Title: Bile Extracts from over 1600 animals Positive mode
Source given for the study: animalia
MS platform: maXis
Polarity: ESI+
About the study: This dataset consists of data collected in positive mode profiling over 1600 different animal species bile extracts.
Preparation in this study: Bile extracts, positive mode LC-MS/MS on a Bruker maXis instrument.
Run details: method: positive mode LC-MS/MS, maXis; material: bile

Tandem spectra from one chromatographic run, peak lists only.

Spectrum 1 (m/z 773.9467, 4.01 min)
(126.0207,31);(319.2388,32);(337.2523,192);(338.2560,58);(433.3304,28);(462.2658,999);(463.2691,301);(464.2715,93);(480.2764,441);(481.2833,131);(482.2783,45);(494.2918,248);(495.2956,83);(498.2856,222);(499.2910,70);(500.2840,23);(512.3018,44);(516.2957,69)

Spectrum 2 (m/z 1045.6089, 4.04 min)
(156.0309,50);(337.2476,118);(338.2533,32);(462.2641,842);(463.2691,235);(464.2674,53);(480.2756,313);(481.2822,97);(494.2921,999);(495.2971,318);(496.2884,91);(498.2883,213);(499.2833,48);(512.3057,191);(513.3034,76);(516.2933,77);(530.3124,74);(531.3167,33)

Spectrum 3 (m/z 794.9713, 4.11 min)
(156.0321,50);(339.2665,29);(494.2917,999);(495.2947,298);(496.2928,86);(497.2970,22);(512.3027,178);(513.3065,62);(530.3137,79);(531.3156,24)

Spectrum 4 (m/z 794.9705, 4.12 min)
(156.0326,58);(339.2671,37);(494.2914,999);(495.2956,306);(496.2930,88);(497.2952,20);(512.3022,186);(513.3058,56);(530.3130,71);(531.3149,23)

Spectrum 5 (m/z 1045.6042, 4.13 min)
(156.0296,40);(337.2525,143);(462.2673,999);(463.2694,306);(464.2635,64);(480.2774,445);(481.2811,137);(482.2769,44);(494.2910,858);(495.2939,211);(496.2906,106);(498.2890,253);(499.2901,66);(512.3007,161);(513.3052,84);(516.2994,104);(517.3002,28);(530.3097,67)

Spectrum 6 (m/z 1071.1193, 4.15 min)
(494.2925,999);(495.2943,353);(496.2926,92);(507.2880,50);(508.2850,27);(512.3023,558);(513.3038,200);(514.3054,54);(530.3127,470);(531.3176,165);(532.3123,44);(534.2834,82);(552.2950,723);(553.2988,219);(554.2977,71);(1059.6191,76);(1060.6376,54);(1061.6357,28)

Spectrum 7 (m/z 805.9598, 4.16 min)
(156.0341,52);(178.0125,44);(339.2694,38);(494.2920,999);(495.2950,328);(496.2877,119);(512.2487,42);(512.3052,218);(513.3065,50);(516.2183,30);(516.2663,140);(517.2773,52);(530.3187,101);(534.2850,269);(535.2879,76);(552.2950,720);(553.2994,210);(554.2923,64)

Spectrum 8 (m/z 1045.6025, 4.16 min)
(337.2523,135);(339.2652,39);(462.1679,55);(462.2655,999);(463.2690,294);(464.2678,74);(480.2763,444);(481.2768,141);(482.2796,53);(494.2918,991);(495.2979,250);(496.2924,78);(498.2924,294);(499.2935,93);(512.3040,207);(513.3120,46);(516.2985,99);(530.3155,99)

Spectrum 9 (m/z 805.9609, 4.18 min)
(156.0322,25);(178.0160,50);(339.2668,37);(494.2932,999);(495.2970,288);(496.2899,95);(512.3025,163);(513.3019,50);(516.2748,141);(517.2778,39);(530.3135,85);(534.2855,236);(535.2874,59);(536.2880,25);(552.2958,644);(553.3016,185);(554.2983,68)

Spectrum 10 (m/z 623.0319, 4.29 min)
(289.9437,57);(290.9293,45);(291.9397,41);(331.9540,128);(351.9605,99);(353.9527,48);(393.9711,225);(413.9764,155);(415.9728,128);(455.9866,179);(457.9810,56);(475.9937,211);(477.9888,365);(478.9868,45);(540.0057,999);(541.0118,120);(558.0187,310);(623.0310,954)

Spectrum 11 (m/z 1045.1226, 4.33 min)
(464.2798,224);(465.2851,82);(482.2902,93);(494.2918,999);(495.2953,298);(496.2970,95);(500.3012,45);(512.3035,569);(513.3045,140);(514.3037,71);(522.2881,66);(530.3133,440);(531.3197,131);(532.3134,40);(552.2949,81);(553.3009,45);(1029.6168,44);(1030.6261,35)

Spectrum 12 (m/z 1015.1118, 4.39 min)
(464.2816,999);(465.2844,313);(466.2812,99);(482.2924,461);(483.2958,134);(484.2906,47);(494.2925,493);(495.2957,150);(496.2965,66);(500.3011,165);(501.3089,56);(512.3032,276);(513.3062,87);(522.2847,93);(530.3132,252);(531.3177,71);(999.6073,110);(1000.6099,74)
